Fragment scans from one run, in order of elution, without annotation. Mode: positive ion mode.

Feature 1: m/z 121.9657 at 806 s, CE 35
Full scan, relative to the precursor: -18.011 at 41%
- very strong (>70%): 62.9287; 80.0490; 94.0645; 121.9659
- strong (30-70%): 100.0508

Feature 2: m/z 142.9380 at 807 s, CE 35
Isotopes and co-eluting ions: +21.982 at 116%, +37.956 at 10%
- very strong (>70%): 50.8944; 52.7144; 53.1301; 59.1662; 59.9297; 111.4046; 114.2960; 116.9525; 118.6396; 134.5719

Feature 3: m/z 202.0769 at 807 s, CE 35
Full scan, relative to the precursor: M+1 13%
- very strong (>70%): 202.0769
- weak (<10%): 56.0423; 116.8772; 131.9253; 171.0979

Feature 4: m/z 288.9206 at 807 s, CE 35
- very strong (>70%): 57.0695; 90.9761; 171.1369
- strong (30-70%): 220.9337; 237.9071
- medium (10-30%): 100.0488

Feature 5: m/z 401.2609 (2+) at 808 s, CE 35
- very strong (>70%): 173.4640
- medium (10-30%): 133.0853; 173.4548; 188.1689; 311.0648; 347.0279; 357.3476; 437.8089; 442.3271; 508.4063

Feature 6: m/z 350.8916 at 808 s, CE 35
- very strong (>70%): 173.4573
- strong (30-70%): 90.9762; 173.4668
- medium (10-30%): 61.6423; 90.8312; 151.0961; 157.7407

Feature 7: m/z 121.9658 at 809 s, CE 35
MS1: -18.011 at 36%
- very strong (>70%): 64.7007; 65.9885; 87.3280; 105.8108; 107.2680; 107.3879

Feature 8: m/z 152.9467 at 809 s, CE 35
- very strong (>70%): 107.0003; 130.0161
- strong (30-70%): 88.9899; 102.0215; 108.0439
- medium (10-30%): 88.0796; 93.9242; 132.1633

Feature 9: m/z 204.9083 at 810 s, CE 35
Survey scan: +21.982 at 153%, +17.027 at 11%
- very strong (>70%): 173.4581
- strong (30-70%): 59.5401
- medium (10-30%): 52.1540; 83.3495; 91.0728; 97.8346; 100.0237; 104.7957; 137.9618; 155.5796

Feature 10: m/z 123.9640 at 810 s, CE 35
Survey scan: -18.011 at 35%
- very strong (>70%): 112.0388
- strong (30-70%): 61.0601; 68.0490

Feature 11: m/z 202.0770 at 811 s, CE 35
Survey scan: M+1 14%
- very strong (>70%): 202.0769
- weak (<10%): 102.0912; 188.8286

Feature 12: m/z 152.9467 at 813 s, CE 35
- very strong (>70%): 102.0216; 107.0003; 130.0163
- strong (30-70%): 59.0060; 108.0438; 140.8255
- medium (10-30%): 69.9063; 70.9623; 70.9794; 80.0281

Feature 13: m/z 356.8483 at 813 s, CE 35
- very strong (>70%): 90.9762
- strong (30-70%): 87.9447; 166.1137; 314.0509

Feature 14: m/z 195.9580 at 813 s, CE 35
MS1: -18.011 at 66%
- very strong (>70%): 147.3572
- strong (30-70%): 54.1845; 54.8421; 73.0988; 95.0373; 116.6998; 147.3396; 147.3485; 147.3659; 173.4592

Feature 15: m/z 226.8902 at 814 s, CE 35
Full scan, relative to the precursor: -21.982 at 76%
- very strong (>70%): 100.1116
- strong (30-70%): 173.4585
- medium (10-30%): 54.1884; 55.0539; 100.8349; 137.6929; 139.3298; 145.7640; 167.5829; 196.0228

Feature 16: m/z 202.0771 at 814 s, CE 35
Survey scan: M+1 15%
- very strong (>70%): 202.0769
- weak (<10%): 72.9866; 128.9435; 142.0373

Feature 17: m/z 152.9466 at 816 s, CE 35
- very strong (>70%): 102.0215; 107.0004; 108.0439; 130.0164
- strong (30-70%): 57.9208; 59.0152; 70.9791; 88.9898

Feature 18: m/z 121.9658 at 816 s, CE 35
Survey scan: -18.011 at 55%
- very strong (>70%): 93.0568
- strong (30-70%): 62.9287; 94.0646

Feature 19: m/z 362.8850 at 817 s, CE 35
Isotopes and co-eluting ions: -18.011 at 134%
- very strong (>70%): 62.9298; 80.0109; 154.1250; 169.1803

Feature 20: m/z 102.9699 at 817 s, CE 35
- very strong (>70%): 86.0596
- strong (30-70%): 56.9645
- medium (10-30%): 65.4875
- weak (<10%): 53.4371; 56.4247

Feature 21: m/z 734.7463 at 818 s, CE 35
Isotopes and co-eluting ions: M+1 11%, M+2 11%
- very strong (>70%): 214.9167; 232.9272; 474.8322; 604.7885
- strong (30-70%): 362.8854
- medium (10-30%): 250.9376; 344.8748; 380.8961; 492.8424; 570.5269

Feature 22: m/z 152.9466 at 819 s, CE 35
- very strong (>70%): 130.0163
- strong (30-70%): 66.9250; 101.9535; 102.0213; 108.0437; 124.9373

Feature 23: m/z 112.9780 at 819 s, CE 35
- very strong (>70%): 71.9514
- strong (30-70%): 50.9060; 70.0647; 96.0802; 112.9798

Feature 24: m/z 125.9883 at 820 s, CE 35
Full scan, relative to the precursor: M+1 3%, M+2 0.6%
- very strong (>70%): 84.9593
- strong (30-70%): 56.9645
- weak (<10%): 102.9697

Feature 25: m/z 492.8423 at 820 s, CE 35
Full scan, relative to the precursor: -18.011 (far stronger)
- very strong (>70%): 119.8460; 159.1275; 176.2293; 221.1530; 232.9274; 242.8348; 297.9961; 325.6855; 331.8766; 344.6739

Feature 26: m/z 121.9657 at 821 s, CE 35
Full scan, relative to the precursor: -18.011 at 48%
- very strong (>70%): 62.9288; 93.0569
- strong (30-70%): 77.0498; 80.0494; 94.0644; 96.9444

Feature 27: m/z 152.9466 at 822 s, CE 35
- very strong (>70%): 107.0003; 108.0439; 130.0162
- strong (30-70%): 53.2166; 53.5959; 59.3147; 68.8562; 77.5027; 92.5155

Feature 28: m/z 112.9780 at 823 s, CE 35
- very strong (>70%): 71.9514; 96.0803
- strong (30-70%): 69.0444; 72.0988
- medium (10-30%): 87.8915

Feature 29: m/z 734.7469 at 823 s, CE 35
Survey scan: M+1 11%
- very strong (>70%): 232.9273; 474.8320
- strong (30-70%): 214.9169; 362.8853; 604.7894
- medium (10-30%): 250.9370; 344.8749; 358.3310; 492.8435; 622.8002

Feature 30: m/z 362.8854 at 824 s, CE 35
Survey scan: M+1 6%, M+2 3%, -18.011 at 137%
- very strong (>70%): 92.9414; 110.0028; 144.0781; 146.9713; 240.1777; 287.9403; 289.2145; 331.4077

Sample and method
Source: Homo sapiens
Acquired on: Obitrap ID-X Tribrid
Clinical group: deceased body donor
Time: 219 days post-mortem
Method: HILIC, positive ESI, metabolomics
Decomposition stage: Skeletonised
Material: tibial bone
Project: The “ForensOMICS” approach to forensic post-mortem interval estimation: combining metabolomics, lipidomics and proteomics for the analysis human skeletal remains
